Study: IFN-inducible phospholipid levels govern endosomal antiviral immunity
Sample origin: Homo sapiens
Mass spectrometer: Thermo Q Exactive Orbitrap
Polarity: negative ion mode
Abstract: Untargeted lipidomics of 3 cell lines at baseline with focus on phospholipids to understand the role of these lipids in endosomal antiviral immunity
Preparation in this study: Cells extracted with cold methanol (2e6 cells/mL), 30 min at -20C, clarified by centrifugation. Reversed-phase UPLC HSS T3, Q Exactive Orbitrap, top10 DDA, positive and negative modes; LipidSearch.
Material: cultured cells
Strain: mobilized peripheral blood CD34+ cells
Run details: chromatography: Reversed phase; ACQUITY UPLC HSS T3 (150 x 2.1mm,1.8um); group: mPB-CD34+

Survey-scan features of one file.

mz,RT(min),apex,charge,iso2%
879.5583,10.73,1.0e4,-,-
262.9770,10.73,9.7e3,-,-
420.3245,10.73,9.2e3,-,-
965.5406,10.76,3.4e4,-,-
951.5254,10.76,3.0e4,-,-
968.5150,10.76,2.7e4,-,-
820.6067,10.76,2.6e4,-,-
713.6350,10.76,1.8e4,-,-
800.5498,10.76,1.4e4,-,-
732.6651,10.76,1.2e4,-,-
213.0155,10.76,1.1e4,-,-
446.3583,10.76,9.2e3,-,-
404.1059,10.76,9.1e3,-,-
475.3236,10.78,2.5e4,-,-
842.6314,10.78,2.5e4,-,-
872.6434,10.78,1.7e4,1,-
823.5806,10.78,1.2e4,-,-
696.6445,10.78,1.0e4,-,-
162.0191,10.78,9.9e3,-,-
727.5515,10.80,2.2e4,-,-
464.1278,10.83,3.3e4,-,-
828.4884,10.83,2.8e4,-,-
631.3499,10.83,1.1e4,-,-
158.9385,10.83,1.1e4,-,-
203.9410,10.83,1.0e4,-,-
717.5300,10.83,8.9e3,-,-
157.9004,10.83,8.5e3,-,-
217.0396,10.83,8.5e3,-,-
821.6092,10.85,2.0e4,-,-
693.4811,10.85,1.5e4,-,-
724.5315,10.85,1.2e4,-,-
814.5417,10.87,3.7e4,-,-
461.3448,10.87,3.1e4,-,-
536.1679,10.87,1.2e4,-,-
328.1845,10.87,8.8e3,-,-
839.5597,10.87,8.3e3,-,-
299.1602,10.87,7.7e3,-,-
1194.8143,10.90,3.9e4,1,30
1180.7987,10.90,3.7e4,1,30
201.9062,10.90,3.1e4,-,-
